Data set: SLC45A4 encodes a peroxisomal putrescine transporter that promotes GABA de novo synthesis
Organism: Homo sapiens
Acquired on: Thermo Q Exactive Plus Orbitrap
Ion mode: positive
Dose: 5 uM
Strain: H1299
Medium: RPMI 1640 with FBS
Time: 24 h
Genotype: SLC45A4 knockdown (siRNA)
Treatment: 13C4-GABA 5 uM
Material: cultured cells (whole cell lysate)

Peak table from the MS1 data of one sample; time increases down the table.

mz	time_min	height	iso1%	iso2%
203.032	1.79	3.5e4	-	-
238.937	1.80	3.7e4	-	-
619.881	1.80	1.2e5	-	-
279.919	1.80	1.1e5	-	-
556.909	1.80	9.9e4	-	-
320.895	1.80	7.5e4	-	-
576.909	1.80	5.7e4	-	-
282.932	1.80	5.2e4	-	-
595.931	1.80	4.7e4	-	-
570.938	1.80	4.7e4	-	-
200.201	1.80	3.1e4	-	-
184.889	1.81	4.3e4	-	-
155.154	1.81	3.2e4	-	-
759.220	1.81	3.4e4	-	-
134.081	1.81	3.2e4	-	-
262.112	1.83	4.2e4	-	-
213.159	1.86	5.6e4	-	-
382.968	1.86	3.8e4	-	-
200.034	1.87	3.7e4	-	-
265.955	1.87	1.5e5	-	-
347.958	1.87	4.3e4	-	-
341.941	1.87	3.3e4	-	-
120.056	1.87	3.2e4	-	-
323.870	1.89	3.6e4	-	-
98.072	1.90	3.8e4	-	-
305.948	1.90	3.4e4	-	-
399.177	1.90	3.4e4	-	-
269.208	1.94	3.2e4	-	-
162.907	1.95	1.5e5	-	-
316.125	1.97	3.2e4	-	-
224.979	1.98	1.7e5	-	-
101.108	1.98	7.3e4	-	-
80.050	1.98	3.3e4	-	-
105.034	1.98	9.0e4	-	-
258.169	1.98	3.5e4	-	-
157.049	1.99	7.7e4	-	-
282.894	1.99	5.7e4	-	-
250.177	1.99	3.8e4	-	-
323.920	2.00	3.9e4	-	-
216.128	2.00	3.6e4	-	-
268.930	2.00	3.5e4	-	-
315.122	2.01	1.5e5	-	-
192.944	2.02	9.4e4	-	-
279.969	2.02	4.1e4	-	-
133.101	2.02	3.1e4	-	-
344.157	2.02	8.4e4	-	-
164.078	2.02	8.2e4	-	-
118.065	2.02	5.3e4	-	-
180.138	2.02	3.8e4	-	-
332.861	2.02	3.6e4	-	-
207.992	2.03	8.1e4	-	-
291.252	2.03	6.5e4	-	-
292.284	2.03	6.0e4	-	-
268.980	2.03	5.1e4	-	-
209.026	2.03	4.6e4	-	-
189.970	2.03	4.2e4	-	-
202.013	2.03	3.5e4	-	-
186.148	2.03	3.3e4	-	-
220.169	2.03	3.2e4	-	-
247.884	2.03	1.0e5	-	-
232.169	2.03	7.0e4	-	-
142.976	2.03	3.9e4	-	-
149.059	2.04	2.5e5	-	-
262.164	2.04	5.5e4	-	-
165.091	2.04	4.3e4	-	-
172.169	2.04	3.5e4	-	-
201.975	2.04	3.4e4	-	-
338.218	2.04	3.2e4	-	-
246.169	2.04	3.2e4	-	-
225.029	2.05	2.2e5	-	-
157.083	2.05	1.5e5	-	-
198.185	2.05	7.7e4	-	-
293.195	2.05	7.4e4	-	-
214.983	2.05	5.1e4	-	-
168.025	2.05	4.6e4	-	-
199.169	2.05	4.5e4	-	-
560.191	2.05	4.4e4	-	-
125.107	2.05	3.8e4	-	-
227.953	2.05	3.7e4	-	-
236.185	2.05	3.4e4	-	-
203.995	2.05	1.7e5	-	-
436.341	2.05	1.7e5	31	-
117.102	2.05	1.6e5	-	-
113.107	2.05	1.5e5	-	-
296.242	2.05	1.3e5	-	-
336.310	2.05	1.1e5	-	-
273.253	2.05	1.1e5	-	-
329.243	2.05	1.1e5	-	-
381.253	2.05	1.1e5	31	-
124.076	2.05	9.8e4	-	-
338.341	2.05	9.1e4	-	-
147.080	2.05	8.6e4	-	-
352.305	2.05	7.6e4	-	-
207.017	2.05	6.7e4	-	-
194.997	2.05	6.0e4	-	-
324.216	2.05	5.9e4	-	-
252.216	2.05	5.7e4	-	-
280.211	2.05	5.5e4	-	-
243.083	2.05	5.0e4	-	-
354.284	2.05	4.9e4	-	-
194.153	2.05	4.5e4	-	-
214.180	2.05	4.1e4	-	-
248.185	2.05	3.6e4	-	-
308.279	2.06	2.4e5	-	-
163.133	2.06	2.0e5	-	-
193.002	2.06	1.7e5	-	-
217.106	2.06	1.7e5	-	-
224.186	2.06	1.5e5	-	-
192.138	2.06	1.5e5	-	-
416.373	2.06	1.4e5	27	-
165.965	2.06	1.4e5	-	-
371.315	2.06	1.3e5	-	-
165.112	2.06	1.1e5	-	-
259.153	2.06	1.0e5	-	-
135.101	2.06	9.9e4	-	-
264.253	2.06	9.6e4	-	-
208.169	2.06	9.2e4	-	-
256.154	2.06	8.8e4	-	-
310.201	2.06	7.9e4	-	-
205.993	2.06	7.8e4	-	-
122.096	2.06	7.7e4	-	-
324.274	2.06	7.3e4	-	-
168.102	2.06	6.6e4	-	-
306.263	2.06	6.5e4	-	-
266.196	2.06	6.2e4	-	-
267.171	2.06	5.7e4	-	-
110.060	2.06	5.7e4	-	-
229.199	2.06	5.6e4	-	-
316.320	2.06	5.5e4	-	-
172.097	2.06	5.3e4	-	-
302.196	2.06	5.3e4	-	-
355.259	2.06	5.2e4	-	-
338.253	2.06	4.9e4	-	-
267.195	2.06	4.5e4	-	-
282.191	2.06	4.5e4	-	-
163.968	2.06	2.3e5	-	-
207.159	2.06	2.0e5	-	-
310.222	2.06	1.6e5	-	-
158.154	2.06	1.4e5	-	-
234.133	2.06	1.4e5	-	-
309.226	2.06	1.4e5	-	-
399.250	2.06	1.1e5	-	-
117.091	2.06	1.1e5	-	-
235.154	2.06	1.1e5	-	-
247.226	2.06	1.0e5	-	-
102.034	2.06	1.0e5	-	-
327.007	2.06	9.0e4	-	-
167.964	2.06	8.7e4	-	-
191.127	2.06	8.1e4	-	-
268.211	2.06	7.8e4	-	-
368.264	2.06	7.2e4	-	-
203.091	2.06	7.0e4	-	-
238.165	2.06	6.8e4	-	-
296.206	2.06	6.4e4	-	-
367.237	2.06	5.7e4	-	-
249.205	2.06	5.7e4	-	-
183.078	2.06	5.3e4	-	-
218.154	2.06	5.2e4	-	-
308.206	2.06	5.2e4	-	-
111.039	2.06	4.9e4	-	-
142.122	2.06	4.9e4	-	-
158.096	2.06	4.6e4	-	-
326.253	2.07	1.2e5	-	-
191.164	2.07	8.8e4	-	-
419.315	2.07	7.9e4	-	-
128.107	2.07	7.1e4	-	-
172.133	2.07	5.1e4	-	-
180.159	2.07	5.0e4	-	-
326.378	2.07	2.4e5	-	-
101.060	2.07	9.5e4	-	-
252.180	2.07	8.0e4	-	-
491.308	2.07	7.6e4	-	-
179.128	2.07	6.9e4	-	-
182.117	2.07	6.8e4	-	-
751.544	2.08	1.1e5	-	-
861.615	2.08	8.2e4	-	-
302.305	2.08	6.5e4	-	-
170.117	2.08	5.5e4	-	-
312.362	2.08	2.7e5	26	-
792.552	2.08	2.2e5	40	-
530.287	2.08	1.8e5	-	-
352.132	2.08	1.5e5	-	-
298.346	2.08	1.2e5	-	-
214.252	2.08	1.0e5	-	-
852.558	2.08	8.7e4	-	-
434.338	2.08	7.2e4	-	-
510.355	2.08	6.5e4	-	-
176.070	2.08	6.2e4	-	-
231.251	2.08	5.6e4	-	-
228.232	2.09	2.8e5	-	-
902.573	2.09	2.7e5	54	-
742.535	2.09	2.3e5	53	-
360.362	2.09	2.3e5	-	-
156.138	2.09	2.0e5	-	-
729.589	2.09	1.4e5	-	-
524.336	2.09	1.3e5	-	-
343.295	2.09	1.3e5	-	-
482.359	2.09	1.3e5	-	-
690.505	2.09	1.3e5	-	-
795.570	2.09	1.2e5	-	-
707.136	2.09	1.1e5	107	-
780.588	2.09	1.1e5	66	-
358.367	2.09	1.0e5	-	-
577.518	2.09	1.0e5	-	-
388.341	2.09	1.0e5	-	-
764.519	2.09	9.8e4	-	-
480.344	2.09	8.9e4	-	-
693.560	2.09	8.8e4	-	-
508.303	2.09	7.1e4	-	-
891.664	2.09	6.9e4	-	-
290.268	2.09	6.6e4	-	-
778.536	2.09	5.7e4	-	-
454.292	2.09	5.6e4	-	-
123.055	2.09	2.7e5	-	-
770.602	2.09	2.0e5	37	-
345.327	2.09	1.7e5	54	-
309.126	2.09	1.7e5	-	-
650.438	2.09	1.6e5	-	-
274.273	2.09	1.4e5	-	-
748.525	2.09	1.4e5	52	-
822.633	2.09	1.4e5	50	-
387.394	2.09	1.3e5	-	-
388.253	2.09	1.2e5	-	-
480.308	2.09	1.2e5	-	-
242.284	2.09	1.2e5	-	-
778.572	2.09	9.7e4	-	-
634.479	2.09	9.5e4	-	-
398.761	2.09	9.3e4	-	-
636.496	2.09	9.0e4	-	-
824.612	2.09	8.6e4	-	-
186.221	2.09	8.0e4	-	-
888.642	2.09	7.6e4	-	-
550.385	2.09	7.1e4	-	-
544.337	2.09	6.9e4	-	-
603.534	2.09	6.9e4	-	-
831.569	2.09	6.4e4	-	-
270.315	2.09	6.1e4	-	-
716.521	2.10	2.7e5	42	-
284.330	2.10	2.3e5	-	-
766.571	2.10	2.2e5	54	-
796.618	2.10	2.2e5	46	-
731.604	2.10	2.2e5	-	-
798.597	2.10	2.1e5	39	-
772.620	2.10	2.1e5	52	-
415.425	2.10	2.0e5	-	-
892.676	2.10	1.8e5	60	-
244.263	2.10	1.8e5	-	-
401.409	2.10	1.7e5	-	-
89.071	2.10	1.6e5	-	-
256.299	2.10	1.5e5	-	-
700.571	2.10	1.5e5	-	-
804.550	2.10	1.4e5	51	-
860.613	2.10	1.4e5	-	-
728.519	2.10	1.3e5	-	-
400.270	2.10	1.2e5	-	-
792.588	2.10	1.2e5	70	-
822.598	2.10	1.2e5	54	-
158.190	2.10	1.2e5	-	-
838.558	2.10	1.1e5	-	-
432.279	2.10	1.1e5	-	-
886.629	2.10	1.1e5	70	-
144.174	2.10	1.1e5	-	-
717.588	2.10	1.0e5	-	-
742.572	2.10	1.0e5	-	-
222.232	2.10	1.0e5	-	-
508.375	2.10	1.0e5	-	-
814.558	2.10	1.0e5	-	-
785.649	2.10	9.7e4	-	-
858.596	2.10	9.7e4	-	-
494.323	2.10	9.4e4	-	-
842.664	2.10	8.9e4	-	-
876.558	2.10	8.7e4	-	-
476.305	2.10	8.5e4	-	-
518.321	2.10	7.4e4	-	-
237.196	2.10	6.6e4	-	-
720.145	2.10	6.6e4	-	-
112.112	2.10	6.3e4	-	-
184.073	2.10	6.2e4	-	-
870.691	2.10	5.6e4	-	-
794.603	2.11	2.7e5	51	-
790.559	2.11	2.7e5	43	-
866.661	2.11	2.7e5	47	-
794.566	2.11	2.6e5	-	-
212.149	2.11	2.6e5	-	-
750.539	2.11	2.4e5	-	-
627.533	2.11	2.1e5	43	-
160.042	2.11	2.0e5	-	-
239.148	2.11	2.0e5	-	-
335.346	2.11	1.9e5	48	-
692.522	2.11	1.9e5	35	-
880.588	2.11	1.7e5	63	-
300.201	2.11	1.6e5	-	-
824.650	2.11	1.6e5	66	-
716.557	2.11	1.5e5	49	-
344.227	2.11	1.5e5	-	-
482.324	2.11	1.5e5	-	-
811.661	2.11	1.4e5	61	-
840.574	2.11	1.3e5	53	-
882.603	2.11	1.2e5	64	84
890.661	2.11	1.2e5	-	-
183.061	2.11	9.8e4	-	-
845.653	2.11	6.6e4	-	-
526.313	2.11	6.5e4	-	-
914.660	2.11	5.8e4	-	-
765.524	2.11	5.3e4	-	-
256.175	2.11	2.3e5	-	-
692.555	2.11	2.0e5	-	-
830.565	2.11	1.1e5	-	-
258.279	2.11	9.7e4	-	-
174.149	2.11	9.7e4	-	-
690.540	2.11	8.0e4	-	-
858.549	2.11	7.1e4	-	-
520.336	2.11	6.9e4	-	-
819.639	2.12	1.5e5	-	-
748.614	2.12	1.4e5	-	-
741.524	2.12	1.4e5	-	-
836.544	2.12	1.3e5	70	-
385.753	2.12	6.9e4	-	-
762.526	2.12	2.0e5	52	-
725.556	2.12	1.5e5	49	-
844.649	2.12	1.3e5	-	-
412.777	2.12	1.1e5	-	-
846.665	2.12	6.5e4	-	-
132.105	2.12	6.0e4	-	-
208.216	2.12	6.0e4	-	-
128.107	2.12	5.5e4	-	-
399.769	2.13	2.0e5	-	-
298.096	2.13	7.5e4	-	-
391.777	2.13	7.1e4	-	-
240.027	2.13	5.2e4	-	-
208.169	2.13	6.1e4	-	-
368.264	2.13	5.5e4	-	-
176.989	2.14	7.4e4	-	-
158.096	2.14	4.5e4	-	-
80.021	2.14	2.3e5	-	-
218.015	2.14	2.1e5	-	-
120.048	2.14	1.2e5	-	-
304.248	2.14	6.8e4	-	-
380.163	2.15	1.4e5	-	-
289.248	2.15	2.0e5	-	-
310.201	2.15	5.7e4	-	-
152.100	2.15	4.3e4	-	-
202.038	2.15	4.3e4	-	-
226.180	2.16	2.7e5	-	-
167.169	2.16	3.8e4	-	-
173.078	2.16	2.2e5	-	-
239.175	2.16	5.6e4	-	-
102.034	2.16	4.3e4	-	-
302.243	2.17	1.3e5	-	-
431.383	2.17	1.2e5	-	-
266.172	2.17	8.7e4	-	-
115.117	2.18	6.8e4	-	-
211.012	2.18	9.4e4	-	-
178.035	2.18	3.4e4	-	-
201.996	2.19	3.3e4	-	-
166.667	2.20	1.7e5	-	-
147.168	2.20	6.4e4	-	-
240.975	2.20	4.6e4	-	-
114.128	2.20	6.0e4	-	-
158.165	2.21	7.4e4	-	-
129.139	2.21	4.8e4	-	-
125.107	2.22	8.2e4	-	-
203.223	2.22	1.4e5	-	-
408.308	2.22	5.4e4	-	-
200.034	2.22	4.6e4	-	-
239.088	2.23	3.9e4	-	-
413.265	2.23	3.4e4	-	-
419.274	2.23	1.8e5	-	-
337.104	2.23	7.1e4	-	-
149.013	2.23	5.1e4	-	-
165.001	2.23	4.3e4	-	-
126.022	2.23	4.3e4	-	-
302.973	2.23	4.2e4	-	-
445.383	2.23	4.1e4	-	-
187.191	2.23	3.4e4	-	-
101.108	2.24	6.1e4	-	-
99.092	2.24	4.6e4	-	-
241.972	2.24	3.7e4	-	-
237.978	2.25	3.4e4	-	-
176.996	2.25	6.5e4	-	-
420.278	2.25	4.3e4	-	-
132.089	2.25	3.4e4	-	-
444.379	2.26	1.3e5	-	-
189.018	2.26	4.3e4	-	-
186.112	2.26	3.1e4	-	-
344.984	2.26	7.5e4	-	-
188.175	2.26	7.3e4	-	-
201.026	2.27	1.4e5	-	-
365.135	2.27	6.6e4	-	-
273.253	2.27	4.1e4	-	-
432.387	2.27	3.9e4	-	-
245.042	2.27	3.3e4	-	-
206.027	2.27	2.2e5	-	-
129.094	2.27	1.5e5	-	-
188.128	2.28	2.7e5	11	-
183.032	2.28	5.8e4	-	-
128.953	2.29	1.2e5	-	-
216.027	2.29	3.2e4	-	-
278.955	2.29	3.7e4	-	-
378.959	2.29	3.4e4	-	-
